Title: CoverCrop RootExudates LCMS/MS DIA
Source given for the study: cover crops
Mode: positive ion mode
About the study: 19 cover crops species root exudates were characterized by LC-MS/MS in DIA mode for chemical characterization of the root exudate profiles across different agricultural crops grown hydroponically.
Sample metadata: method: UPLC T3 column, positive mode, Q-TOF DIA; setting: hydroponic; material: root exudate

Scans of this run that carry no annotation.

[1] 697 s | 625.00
  98.962 -> 8
  117.091 -> 7
  134.097 -> 9
  201.047 -> 15
  279.094 -> 15
  282.222 -> 29
  313.168 -> 12
  359.217 -> 13
  369.298 -> 9
  413.324 -> 10
  414.297 -> 10
  443.334 -> 27
  457.348 -> 10
  466.536 -> 12
  525.350 -> 14
  545.274 -> 100
  546.277 -> 23
  547.276 -> 7
  561.248 -> 11
  612.557 -> 8
  620.410 -> 10
  623.379 -> 7

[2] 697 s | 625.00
  98.962 -> 7
  134.097 -> 11
  201.046 -> 13
  279.095 -> 15
  282.222 -> 30
  284.296 -> 7
  301.213 -> 7
  313.168 -> 14
  359.218 -> 11
  369.298 -> 8
  405.344 -> 7
  413.322 -> 9
  414.296 -> 9
  443.334 -> 26
  457.348 -> 9
  466.535 -> 15
  525.351 -> 11
  545.273 -> 100
  546.277 -> 22
  561.248 -> 11
  620.411 -> 12
  623.380 -> 9

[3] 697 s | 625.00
  134.096 -> 10
  201.046 -> 16
  279.095 -> 17
  282.222 -> 34
  284.296 -> 9
  301.076 -> 7
  313.167 -> 14
  359.220 -> 8
  369.298 -> 7
  405.345 -> 8
  413.323 -> 8
  414.297 -> 9
  427.211 -> 7
  443.335 -> 28
  457.347 -> 9
  466.536 -> 16
  525.351 -> 9
  545.274 -> 100
  546.277 -> 23
  561.248 -> 11
  620.413 -> 14
  620.913 -> 8

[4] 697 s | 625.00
  98.962 -> 7
  100.077 -> 7
  134.096 -> 9
  201.047 -> 15
  279.093 -> 14
  282.222 -> 28
  284.295 -> 10
  313.167 -> 11
  369.298 -> 7
  405.343 -> 7
  413.323 -> 8
  427.211 -> 8
  443.334 -> 26
  457.347 -> 9
  466.535 -> 13
  487.360 -> 7
  525.350 -> 9
  545.273 -> 100
  546.276 -> 23
  561.248 -> 11
  620.411 -> 15
  620.912 -> 8

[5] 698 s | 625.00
  98.961 -> 7
  100.076 -> 7
  201.047 -> 15
  228.233 -> 9
  279.094 -> 14
  282.222 -> 22
  284.295 -> 12
  313.167 -> 12
  413.324 -> 7
  443.334 -> 28
  457.348 -> 9
  466.535 -> 10
  487.359 -> 7
  525.349 -> 10
  545.273 -> 100
  546.276 -> 23
  547.276 -> 7
  561.247 -> 11
  598.397 -> 8
  620.410 -> 17
  620.912 -> 10
  621.413 -> 8

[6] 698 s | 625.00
  98.961 -> 8
  100.076 -> 8
  201.046 -> 15
  228.233 -> 14
  279.094 -> 16
  282.222 -> 16
  284.295 -> 11
  313.167 -> 10
  413.324 -> 10
  443.335 -> 28
  457.348 -> 10
  466.536 -> 9
  525.350 -> 13
  545.273 -> 100
  546.278 -> 22
  561.247 -> 12
  598.398 -> 14
  598.900 -> 9
  603.438 -> 8
  620.410 -> 27
  620.912 -> 18
  621.414 -> 10

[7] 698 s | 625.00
  100.076 -> 13
  117.091 -> 12
  201.046 -> 23
  228.232 -> 25
  279.095 -> 23
  282.222 -> 11
  284.295 -> 14
  344.333 -> 11
  413.324 -> 12
  443.334 -> 35
  457.348 -> 16
  525.350 -> 21
  525.850 -> 11
  545.274 -> 100
  546.277 -> 23
  561.249 -> 14
  598.397 -> 28
  598.898 -> 18
  603.442 -> 14
  620.411 -> 51
  620.911 -> 31
  621.410 -> 17

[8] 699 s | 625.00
  98.962 -> 18
  100.076 -> 21
  117.091 -> 18
  201.046 -> 39
  228.233 -> 40
  279.094 -> 37
  284.294 -> 18
  301.076 -> 18
  413.324 -> 22
  443.335 -> 49
  457.349 -> 24
  487.358 -> 20
  488.315 -> 21
  525.349 -> 37
  525.852 -> 23
  545.273 -> 80
  598.396 -> 72
  598.899 -> 45
  603.443 -> 27
  620.409 -> 100
  620.912 -> 62
  621.412 -> 34

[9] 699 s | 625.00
  98.961 -> 14
  100.076 -> 15
  117.091 -> 15
  201.047 -> 32
  228.233 -> 29
  279.094 -> 30
  369.298 -> 14
  413.323 -> 15
  443.335 -> 33
  457.349 -> 20
  488.314 -> 16
  524.342 -> 19
  525.352 -> 40
  525.850 -> 16
  545.274 -> 35
  598.396 -> 73
  598.899 -> 43
  599.400 -> 19
  603.443 -> 26
  620.410 -> 100
  620.912 -> 61
  621.410 -> 32

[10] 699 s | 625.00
  98.962 -> 14
  100.076 -> 17
  117.092 -> 15
  201.046 -> 27
  228.233 -> 19
  279.094 -> 31
  413.324 -> 16
  443.334 -> 31
  457.348 -> 19
  487.355 -> 16
  488.313 -> 14
  524.341 -> 17
  525.349 -> 30
  525.852 -> 16
  545.274 -> 24
  598.396 -> 81
  598.899 -> 52
  599.400 -> 19
  603.443 -> 25
  620.410 -> 100
  620.912 -> 65
  621.411 -> 38

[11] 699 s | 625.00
  98.962 -> 13
  100.076 -> 16
  117.092 -> 16
  201.047 -> 29
  270.280 -> 13
  279.094 -> 32
  443.335 -> 27
  457.349 -> 18
  487.356 -> 15
  488.317 -> 18
  501.378 -> 13
  524.343 -> 17
  525.350 -> 27
  525.852 -> 14
  545.275 -> 20
  598.396 -> 89
  598.899 -> 60
  599.401 -> 22
  603.444 -> 27
  620.410 -> 100
  620.912 -> 62
  621.411 -> 34

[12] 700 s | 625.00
  98.962 -> 15
  100.076 -> 15
  117.092 -> 14
  201.047 -> 34
  279.094 -> 31
  413.323 -> 13
  443.334 -> 25
  457.349 -> 19
  487.356 -> 15
  524.341 -> 18
  525.349 -> 23
  525.851 -> 13
  545.277 -> 16
  564.609 -> 12
  576.384 -> 13
  598.396 -> 97
  598.899 -> 61
  599.399 -> 23
  603.444 -> 27
  620.409 -> 100
  620.911 -> 65
  621.412 -> 39

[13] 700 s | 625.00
  98.962 -> 14
  100.076 -> 17
  117.092 -> 12
  201.047 -> 29
  279.094 -> 28
  413.324 -> 14
  443.334 -> 25
  457.350 -> 18
  487.359 -> 13
  524.340 -> 12
  525.348 -> 21
  525.851 -> 12
  545.276 -> 13
  564.608 -> 16
  576.385 -> 20
  598.397 -> 100
  598.899 -> 64
  599.400 -> 27
  603.444 -> 27
  620.410 -> 90
  620.911 -> 54
  621.411 -> 35

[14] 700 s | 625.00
  98.962 -> 12
  100.076 -> 16
  117.092 -> 11
  124.087 -> 11
  201.047 -> 32
  279.094 -> 32
  413.325 -> 13
  443.335 -> 21
  457.349 -> 16
  524.340 -> 12
  525.350 -> 19
  545.278 -> 12
  564.609 -> 16
  576.384 -> 21
  576.885 -> 11
  598.397 -> 100
  598.898 -> 65
  599.401 -> 24
  603.443 -> 27
  620.409 -> 89
  620.911 -> 51
  621.408 -> 30

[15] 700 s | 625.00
  98.962 -> 12
  100.076 -> 15
  117.091 -> 10
  201.047 -> 25
  279.094 -> 27
  413.324 -> 10
  443.334 -> 20
  457.351 -> 15
  501.377 -> 10
  524.340 -> 11
  525.350 -> 17
  559.419 -> 10
  564.609 -> 17
  576.384 -> 24
  576.885 -> 12
  598.396 -> 100
  598.900 -> 60
  599.401 -> 26
  603.444 -> 28
  620.410 -> 78
  620.911 -> 43
  621.409 -> 30

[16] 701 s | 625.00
  98.962 -> 12
  100.076 -> 14
  117.092 -> 12
  201.047 -> 26
  279.094 -> 27
  344.332 -> 11
  413.324 -> 11
  443.334 -> 20
  457.349 -> 15
  524.341 -> 11
  525.348 -> 16
  559.419 -> 13
  564.607 -> 14
  576.384 -> 28
  576.885 -> 16
  598.396 -> 100
  598.898 -> 65
  599.398 -> 24
  603.444 -> 29
  620.409 -> 68
  620.911 -> 46
  621.409 -> 28

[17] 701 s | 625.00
  98.961 -> 11
  100.076 -> 15
  201.046 -> 28
  279.094 -> 29
  344.331 -> 11
  413.324 -> 10
  427.210 -> 12
  443.335 -> 17
  457.350 -> 15
  525.348 -> 13
  559.418 -> 15
  564.609 -> 14
  576.385 -> 32
  576.886 -> 19
  577.385 -> 11
  598.396 -> 100
  598.898 -> 64
  599.399 -> 24
  603.443 -> 30
  620.410 -> 65
  620.911 -> 42
  621.408 -> 24

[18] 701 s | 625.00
  100.076 -> 14
  124.087 -> 11
  201.047 -> 24
  279.095 -> 27
  413.324 -> 11
  427.209 -> 11
  443.334 -> 14
  457.350 -> 11
  525.350 -> 13
  554.369 -> 11
  559.419 -> 19
  564.609 -> 10
  576.385 -> 40
  576.886 -> 21
  577.384 -> 11
  598.397 -> 100
  598.899 -> 60
  599.400 -> 23
  603.444 -> 30
  620.410 -> 58
  620.912 -> 35
  621.413 -> 22

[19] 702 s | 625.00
  98.961 -> 12
  100.076 -> 16
  201.046 -> 28
  279.094 -> 29
  344.331 -> 15
  413.324 -> 11
  427.210 -> 14
  443.335 -> 15
  457.351 -> 14
  525.351 -> 14
  554.371 -> 14
  559.419 -> 24
  576.384 -> 44
  576.885 -> 27
  577.387 -> 14
  598.397 -> 100
  598.899 -> 64
  599.399 -> 23
  603.443 -> 33
  620.410 -> 54
  620.913 -> 34
  621.410 -> 20

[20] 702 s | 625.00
  98.963 -> 14
  100.076 -> 15
  201.047 -> 25
  279.094 -> 27
  344.331 -> 15
  427.211 -> 15
  443.335 -> 16
  457.350 -> 16
  509.345 -> 13
  525.351 -> 14
  554.370 -> 16
  559.419 -> 27
  576.383 -> 56
  576.886 -> 31
  577.384 -> 15
  598.397 -> 100
  598.898 -> 62
  599.400 -> 24
  603.443 -> 30
  620.410 -> 49
  620.911 -> 30
  621.410 -> 21

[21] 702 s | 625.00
  100.076 -> 16
  201.046 -> 29
  279.094 -> 33
  344.331 -> 17
  427.210 -> 17
  443.336 -> 16
  457.351 -> 14
  487.361 -> 13
  509.344 -> 18
  525.350 -> 14
  554.371 -> 19
  559.418 -> 30
  576.384 -> 65
  576.886 -> 40
  577.384 -> 15
  598.397 -> 100
  598.899 -> 59
  599.399 -> 22
  603.444 -> 32
  620.411 -> 46
  620.912 -> 28
  621.407 -> 18

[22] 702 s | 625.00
  100.076 -> 15
  201.047 -> 32
  279.094 -> 30
  344.332 -> 22
  427.211 -> 20
  443.334 -> 16
  457.350 -> 16
  509.345 -> 21
  525.350 -> 14
  554.370 -> 27
  554.871 -> 15
  559.419 -> 34
  576.384 -> 76
  576.885 -> 46
  577.387 -> 19
  598.397 -> 100
  598.899 -> 62
  599.401 -> 23
  603.444 -> 29
  620.410 -> 42
  620.910 -> 23
  621.406 -> 21

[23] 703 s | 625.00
  100.076 -> 15
  201.046 -> 32
  279.094 -> 35
  344.332 -> 27
  427.210 -> 21
  443.334 -> 15
  457.350 -> 16
  509.346 -> 25
  525.350 -> 14
  554.371 -> 40
  554.872 -> 20
  559.418 -> 40
  576.385 -> 92
  576.885 -> 53
  577.387 -> 24
  598.397 -> 100
  598.899 -> 64
  599.400 -> 23
  603.444 -> 33
  620.411 -> 38
  620.912 -> 25
  621.406 -> 18

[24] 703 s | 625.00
  100.076 -> 16
  201.047 -> 32
  279.093 -> 31
  344.331 -> 21
  427.210 -> 23
  443.335 -> 16
  457.349 -> 14
  509.344 -> 20
  525.345 -> 14
  554.370 -> 40
  554.872 -> 22
  559.417 -> 41
  576.383 -> 100
  576.885 -> 57
  577.387 -> 22
  598.396 -> 91
  598.898 -> 53
  599.399 -> 22
  603.443 -> 28
  620.410 -> 33
  620.910 -> 18
  621.406 -> 19

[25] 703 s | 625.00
  100.075 -> 14
  201.047 -> 28
  279.093 -> 29
  344.331 -> 20
  427.210 -> 20
  443.335 -> 15
  457.350 -> 15
  487.360 -> 14
  509.345 -> 14
  525.343 -> 13
  554.371 -> 47
  554.872 -> 27
  559.419 -> 40
  576.383 -> 100
  576.885 -> 58
  577.387 -> 23
  598.396 -> 70
  598.897 -> 42
  599.401 -> 19
  603.444 -> 22
  620.411 -> 24
  620.911 -> 13

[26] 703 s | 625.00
  100.076 -> 12
  201.047 -> 30
  279.094 -> 29
  344.331 -> 15
  427.211 -> 22
  443.335 -> 12
  457.351 -> 14
  487.359 -> 12
  554.371 -> 54
  554.874 -> 32
  555.374 -> 13
  559.419 -> 41
  560.424 -> 12
  576.384 -> 100
  576.886 -> 61
  577.387 -> 24
  598.397 -> 61
  598.898 -> 35
  599.400 -> 14
  603.443 -> 23
  620.412 -> 22
  620.913 -> 12

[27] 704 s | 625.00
  100.076 -> 15
  201.047 -> 27
  279.094 -> 28
  344.331 -> 14
  427.211 -> 18
  443.336 -> 14
  457.351 -> 13
  487.360 -> 11
  525.342 -> 11
  554.370 -> 65
  554.872 -> 33
  555.372 -> 12
  559.418 -> 43
  560.421 -> 11
  576.384 -> 100
  576.885 -> 61
  577.387 -> 25
  598.396 -> 50
  598.898 -> 28
  599.399 -> 12
  603.444 -> 17
  620.412 -> 15

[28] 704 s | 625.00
  98.962 -> 11
  100.076 -> 14
  117.092 -> 11
  201.047 -> 27
  279.094 -> 25
  344.331 -> 10
  427.210 -> 18
  443.334 -> 12
  457.350 -> 12
  487.360 -> 11
  554.371 -> 69
  554.873 -> 38
  555.372 -> 14
  559.419 -> 44
  560.424 -> 11
  576.384 -> 100
  576.886 -> 59
  577.389 -> 21
  598.396 -> 41
  598.898 -> 25
  603.444 -> 15
  620.411 -> 12

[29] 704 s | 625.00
  100.076 -> 13
  117.091 -> 10
  201.047 -> 23
  279.094 -> 25
  427.210 -> 18
  443.335 -> 11
  457.349 -> 12
  515.392 -> 11
  525.343 -> 9
  554.371 -> 77
  554.872 -> 44
  555.374 -> 17
  559.418 -> 41
  560.421 -> 10
  576.384 -> 100
  576.886 -> 62
  577.387 -> 24
  583.374 -> 9
  598.398 -> 34
  598.899 -> 19
  603.445 -> 16
  620.411 -> 10

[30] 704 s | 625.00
  100.076 -> 12
  124.088 -> 9
  201.047 -> 21
  279.094 -> 22
  427.211 -> 18
  443.335 -> 10
  457.350 -> 9
  487.361 -> 10
  515.392 -> 13
  554.370 -> 86
  554.873 -> 54
  555.373 -> 18
  559.418 -> 41
  560.424 -> 9
  576.384 -> 100
  576.886 -> 59
  577.386 -> 21
  583.374 -> 9
  598.397 -> 28
  598.899 -> 16
  603.444 -> 13
  620.411 -> 9

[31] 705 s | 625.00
  100.077 -> 11
  124.088 -> 9
  201.047 -> 23
  279.094 -> 23
  427.211 -> 15
  443.335 -> 11
  457.350 -> 10
  487.359 -> 10
  515.392 -> 16
  554.370 -> 100
  554.871 -> 59
  555.373 -> 20
  559.417 -> 34
  560.422 -> 9
  561.362 -> 10
  576.384 -> 94
  576.885 -> 58
  577.386 -> 24
  583.376 -> 10
  598.397 -> 22
  598.899 -> 13
  603.444 -> 13

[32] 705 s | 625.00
  100.076 -> 10
  117.091 -> 8
  201.047 -> 16
  279.094 -> 16
  284.295 -> 11
  358.349 -> 9
  427.210 -> 14
  443.336 -> 9
  457.349 -> 8
  487.360 -> 8
  515.392 -> 17
  554.371 -> 100
  554.873 -> 57
  555.374 -> 19
  559.418 -> 28
  561.364 -> 8
  576.385 -> 80
  576.885 -> 48
  577.386 -> 17
  598.397 -> 15
  598.899 -> 10
  603.444 -> 10

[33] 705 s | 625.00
  100.076 -> 9
  117.091 -> 8
  201.047 -> 15
  279.094 -> 16
  284.295 -> 25
  358.348 -> 7
  427.210 -> 12
  443.333 -> 8
  457.350 -> 7
  487.360 -> 7
  515.392 -> 16
  554.371 -> 100
  554.873 -> 61
  555.373 -> 20
  559.418 -> 23
  576.384 -> 75
  576.885 -> 43
  577.387 -> 17
  583.374 -> 7
  598.395 -> 11
  598.898 -> 7
  603.445 -> 9

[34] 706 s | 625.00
  100.076 -> 8
  117.091 -> 7
  201.046 -> 14
  279.094 -> 15
  284.295 -> 41
  285.298 -> 7
  358.348 -> 7
  427.210 -> 9
  457.350 -> 6
  487.361 -> 6
  515.392 -> 17
  554.371 -> 100
  554.872 -> 55
  555.374 -> 19
  559.417 -> 19
  561.362 -> 7
  576.384 -> 56
  576.885 -> 34
  577.385 -> 13
  589.300 -> 6
  598.396 -> 8
  603.443 -> 7

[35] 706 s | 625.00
  100.076 -> 6
  117.091 -> 7
  201.046 -> 11
  279.094 -> 12
  284.295 -> 67
  285.299 -> 12
  358.346 -> 6
  427.210 -> 9
  443.335 -> 6
  457.349 -> 6
  487.361 -> 5
  515.392 -> 17
  554.370 -> 100
  554.872 -> 62
  555.373 -> 21
  559.417 -> 16
  561.360 -> 7
  576.384 -> 48
  576.885 -> 30
  577.385 -> 12
  598.398 -> 7
  603.443 -> 6

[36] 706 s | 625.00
  100.076 -> 5
  117.091 -> 6
  201.047 -> 12
  279.094 -> 12
  284.295 -> 91
  285.298 -> 17
  358.347 -> 6
  427.211 -> 8
  457.350 -> 5
  487.361 -> 5
  515.392 -> 16
  554.371 -> 100
  554.872 -> 59
  555.373 -> 20
  555.875 -> 5
  559.417 -> 15
  561.362 -> 6
  576.384 -> 40
  576.885 -> 24
  577.386 -> 10
  589.300 -> 5
  603.446 -> 6

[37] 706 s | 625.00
  100.076 -> 4
  117.092 -> 5
  201.047 -> 9
  279.094 -> 9
  284.295 -> 100
  285.298 -> 19
  427.211 -> 6
  443.334 -> 4
  487.361 -> 5
  515.392 -> 14
  554.370 -> 92
  554.872 -> 54
  555.374 -> 18
  555.875 -> 4
  559.418 -> 12
  561.361 -> 4
  576.384 -> 32
  576.885 -> 21
  577.385 -> 7
  589.299 -> 5
  603.446 -> 5
  612.395 -> 4

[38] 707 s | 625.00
  100.076 -> 4
  117.091 -> 4
  201.047 -> 8
  279.094 -> 8
  284.295 -> 100
  285.299 -> 18
  358.347 -> 3
  427.210 -> 5
  487.360 -> 4
  515.392 -> 14
  516.396 -> 4
  554.370 -> 87
  554.872 -> 50
  555.373 -> 17
  555.876 -> 4
  559.418 -> 10
  561.363 -> 4
  576.384 -> 26
  576.886 -> 15
  577.386 -> 6
  589.299 -> 4
  612.393 -> 4

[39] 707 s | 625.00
  100.076 -> 4
  117.091 -> 4
  175.133 -> 3
  201.047 -> 8
  279.094 -> 8
  284.295 -> 100
  285.299 -> 19
  427.211 -> 5
  487.361 -> 4
  515.393 -> 14
  554.371 -> 96
  554.873 -> 57
  555.374 -> 20
  555.876 -> 5
  559.418 -> 9
  561.363 -> 4
  576.384 -> 24
  576.885 -> 14
  577.386 -> 6
  589.300 -> 5
  612.397 -> 4
  613.406 -> 4

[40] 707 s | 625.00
  100.076 -> 4
  117.091 -> 5
  175.133 -> 3
  201.047 -> 7
  279.094 -> 7
  284.295 -> 81
  285.299 -> 14
  427.211 -> 5
  487.360 -> 4
  515.391 -> 14
  516.395 -> 4
  554.371 -> 100
  554.872 -> 60
  555.373 -> 20
  555.874 -> 5
  559.418 -> 8
  576.384 -> 22
  576.885 -> 12
  577.385 -> 5
  589.301 -> 5
  612.392 -> 4
  613.406 -> 4

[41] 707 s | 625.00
  100.076 -> 3
  117.091 -> 4
  175.134 -> 3
  201.047 -> 6
  279.094 -> 6
  284.295 -> 54
  285.299 -> 10
  427.210 -> 4
  443.334 -> 3
  487.361 -> 4
  515.391 -> 14
  554.371 -> 100
  554.872 -> 58
  555.374 -> 19
  555.877 -> 5
  559.419 -> 8
  576.384 -> 17
  576.885 -> 11
  577.386 -> 4
  589.300 -> 5
  612.395 -> 4
  613.406 -> 3

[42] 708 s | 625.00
  100.076 -> 4
  117.091 -> 5
  175.134 -> 3
  201.047 -> 6
  279.094 -> 6
  284.295 -> 33
  285.299 -> 6
  427.211 -> 3
  487.359 -> 3
  515.392 -> 13
  516.396 -> 3
  554.371 -> 100
  554.873 -> 58
  555.374 -> 19
  555.876 -> 5
  559.419 -> 6
  576.384 -> 15
  576.886 -> 9
  577.384 -> 4
  589.299 -> 5
  612.396 -> 4
  613.404 -> 3

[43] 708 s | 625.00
  100.076 -> 3
  117.091 -> 4
  175.133 -> 3
  201.047 -> 6
  279.094 -> 6
  283.263 -> 3
  284.295 -> 18
  285.299 -> 3
  427.211 -> 3
  487.360 -> 3
  515.392 -> 13
  516.397 -> 3
  554.371 -> 100
  554.872 -> 60
  555.373 -> 20
  555.875 -> 5
  559.418 -> 5
  576.384 -> 13
  576.885 -> 7
  577.384 -> 3
  589.300 -> 5
  612.394 -> 4

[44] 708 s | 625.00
  117.091 -> 4
  175.133 -> 3
  201.047 -> 5
  228.232 -> 5
  279.093 -> 5
  283.263 -> 3
  284.295 -> 7
  457.350 -> 3
  487.361 -> 3
  515.392 -> 12
  516.396 -> 3
  523.361 -> 4
  554.371 -> 100
  554.872 -> 60
  555.374 -> 20
  555.876 -> 5
  559.419 -> 5
  576.384 -> 10
  576.886 -> 6
  577.385 -> 3
  589.301 -> 6
  612.394 -> 4

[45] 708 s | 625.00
  100.076 -> 3
  117.091 -> 5
  201.046 -> 6
  228.232 -> 10
  279.093 -> 6
  283.264 -> 4
  284.293 -> 4
  310.311 -> 6
  487.359 -> 3
  515.391 -> 12
  523.361 -> 4
  554.370 -> 100
  554.872 -> 60
  555.374 -> 20
  555.874 -> 5
  559.419 -> 4
  573.473 -> 3
  576.384 -> 9
  576.885 -> 5
  577.383 -> 3
  589.300 -> 6
  612.394 -> 3

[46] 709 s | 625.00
  100.076 -> 3
  117.092 -> 4
  175.133 -> 3
  201.047 -> 5
  228.232 -> 16
  279.094 -> 4
  283.264 -> 4
  310.311 -> 9
  487.361 -> 3
  515.392 -> 12
  516.396 -> 3
  523.359 -> 3
  554.371 -> 100
  554.873 -> 60
  555.374 -> 20
  555.874 -> 5
  559.419 -> 4
  573.471 -> 5
  576.384 -> 7
  576.884 -> 4
  589.299 -> 6
  612.395 -> 3

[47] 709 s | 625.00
  117.091 -> 4
  175.134 -> 3
  201.047 -> 6
  228.233 -> 24
  229.236 -> 3
  279.094 -> 5
  283.263 -> 4
  310.311 -> 13
  471.365 -> 4
  487.360 -> 4
  515.392 -> 12
  516.396 -> 3
  554.370 -> 100
  554.872 -> 60
  555.373 -> 19
  555.876 -> 6
  559.419 -> 4
  573.471 -> 5
  576.385 -> 6
  576.885 -> 3
  589.300 -> 6
  612.395 -> 3

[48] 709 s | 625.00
  117.091 -> 4
  175.133 -> 3
  201.046 -> 5
  228.233 -> 28
  229.236 -> 4
  279.094 -> 5
  283.264 -> 5
  310.311 -> 16
  311.313 -> 3
  471.366 -> 5
  487.361 -> 3
  515.392 -> 11
  554.371 -> 100
  554.872 -> 60
  555.374 -> 20
  555.875 -> 5
  559.419 -> 4
  573.471 -> 5
  576.383 -> 5
  587.413 -> 4
  589.299 -> 5
  612.392 -> 3

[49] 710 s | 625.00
  117.091 -> 4
  201.047 -> 5
  228.233 -> 29
  229.236 -> 4
  279.094 -> 5
  283.264 -> 5
  310.311 -> 17
  311.314 -> 3
  455.334 -> 4
  471.365 -> 6
  515.392 -> 12
  543.387 -> 4
  554.371 -> 100
  554.873 -> 60
  555.373 -> 21
  555.874 -> 5
  559.419 -> 4
  573.472 -> 4
  576.385 -> 4
  587.414 -> 5
  589.301 -> 5
  612.394 -> 3

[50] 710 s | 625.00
  117.091 -> 4
  175.134 -> 3
  201.047 -> 5
  228.233 -> 26
  229.236 -> 3
  279.094 -> 5
  283.264 -> 5
  310.311 -> 14
  311.314 -> 3
  455.335 -> 5
  471.366 -> 7
  499.361 -> 5
  515.392 -> 11
  543.386 -> 5
  554.371 -> 100
  554.873 -> 61
  555.374 -> 22
  555.874 -> 6
  559.419 -> 4
  576.384 -> 3
  587.414 -> 6
  589.300 -> 5

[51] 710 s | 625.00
  117.091 -> 4
  175.133 -> 3
  201.047 -> 5
  228.232 -> 19
  279.094 -> 5
  283.264 -> 5
  310.311 -> 11
  411.308 -> 3
  455.334 -> 6
  471.365 -> 8
  499.360 -> 6
  515.392 -> 11
  516.395 -> 3
  543.386 -> 6
  554.371 -> 100
  554.873 -> 61
  555.373 -> 22
  555.872 -> 5
  559.417 -> 3
  587.413 -> 6
  589.299 -> 5
  612.395 -> 3

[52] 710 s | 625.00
  100.076 -> 3
  117.091 -> 4
  175.133 -> 3
  201.047 -> 5
  228.233 -> 13
  279.094 -> 5
  283.264 -> 4
  310.311 -> 7
  455.335 -> 5
  471.365 -> 10
  487.360 -> 3
  499.361 -> 6
  515.392 -> 11
  539.350 -> 3
  543.387 -> 7
  554.371 -> 100
  554.873 -> 59
  555.374 -> 21
  555.872 -> 6
  559.419 -> 3
  587.413 -> 5
  589.300 -> 4

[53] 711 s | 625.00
  100.077 -> 3
  117.091 -> 4
  175.134 -> 3
  201.047 -> 5
  228.233 -> 7
  279.094 -> 6
  283.264 -> 3
  310.312 -> 4
  455.335 -> 5
  471.366 -> 11
  487.361 -> 3
  499.360 -> 6
  515.392 -> 10
  539.348 -> 3
  543.387 -> 6
  554.371 -> 100
  554.873 -> 58
  555.374 -> 21
  555.874 -> 6
  559.419 -> 3
  587.415 -> 4
  589.300 -> 4

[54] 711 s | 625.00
  117.091 -> 4
  175.133 -> 3
  201.047 -> 5
  228.233 -> 3
  279.093 -> 5
  358.347 -> 3
  455.335 -> 4
  471.366 -> 13
  472.370 -> 3
  487.360 -> 3
  499.360 -> 6
  515.392 -> 9
  517.334 -> 3
  539.349 -> 3
  543.386 -> 5
  554.371 -> 100
  554.872 -> 60
  555.373 -> 22
  555.874 -> 6
  559.420 -> 3
  587.414 -> 3
  589.300 -> 4

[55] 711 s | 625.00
  100.076 -> 3
  117.091 -> 4
  175.133 -> 3
  201.047 -> 5
  279.094 -> 5
  358.347 -> 3
  457.348 -> 2
  471.365 -> 14
  472.369 -> 3
  487.360 -> 3
  499.360 -> 4
  515.392 -> 9
  517.335 -> 3
  543.385 -> 3
  554.371 -> 100
  554.872 -> 59
  555.373 -> 21
  555.874 -> 5
  559.132 -> 2
  559.419 -> 3
  562.360 -> 2
  589.300 -> 4

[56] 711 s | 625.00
  100.076 -> 3
  117.092 -> 4
  175.133 -> 3
  201.047 -> 5
  279.094 -> 6
  358.347 -> 4
  457.347 -> 2
  471.366 -> 16
  472.369 -> 4
  487.359 -> 3
  499.361 -> 3
  515.392 -> 9
  517.334 -> 4
  523.361 -> 3
  539.349 -> 3
  554.371 -> 100
  554.872 -> 59
  555.373 -> 20
  555.875 -> 6
  559.131 -> 5
  559.418 -> 4
  589.300 -> 4

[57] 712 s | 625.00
  100.076 -> 3
  117.091 -> 4
  175.133 -> 3
  201.047 -> 6
  279.094 -> 6
  358.347 -> 3
  471.366 -> 19
  472.369 -> 4
  487.360 -> 4
  515.392 -> 9
  517.335 -> 5
  517.837 -> 3
  523.361 -> 4
  554.371 -> 100
  554.873 -> 59
  555.374 -> 21
  555.874 -> 5
  559.132 -> 11
  559.418 -> 4
  560.134 -> 5
  561.130 -> 3
  589.301 -> 5

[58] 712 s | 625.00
  100.076 -> 3
  117.091 -> 4
  201.047 -> 6
  279.094 -> 6
  358.348 -> 4
  427.339 -> 3
  471.366 -> 20
  472.369 -> 5
  487.358 -> 3
  515.392 -> 10
  517.335 -> 7
  517.836 -> 3
  523.360 -> 4
  554.371 -> 100
  554.872 -> 58
  555.373 -> 19
  555.875 -> 5
  559.131 -> 22
  559.419 -> 5
  560.132 -> 10
  561.131 -> 7
  589.301 -> 4

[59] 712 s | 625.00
  117.091 -> 4
  201.047 -> 7
  279.094 -> 7
  281.051 -> 4
  355.071 -> 4
  471.366 -> 23
  472.370 -> 6
  487.360 -> 4
  515.391 -> 11
  517.335 -> 8
  517.836 -> 4
  523.360 -> 4
  554.370 -> 100
  554.872 -> 61
  555.374 -> 21
  555.875 -> 5
  559.131 -> 41
  559.418 -> 5
  560.131 -> 19
  561.129 -> 13
  562.130 -> 4
  589.299 -> 5

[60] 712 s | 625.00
  117.092 -> 4
  201.047 -> 7
  267.000 -> 6
  279.094 -> 6
  281.052 -> 5
  355.071 -> 5
  427.339 -> 4
  471.365 -> 24
  472.370 -> 6
  515.392 -> 11
  517.336 -> 10
  517.836 -> 5
  554.371 -> 100
  554.873 -> 60
  555.374 -> 20
  555.875 -> 5
  559.132 -> 63
  559.419 -> 5
  560.132 -> 29
  561.130 -> 22
  562.130 -> 7
  589.300 -> 5
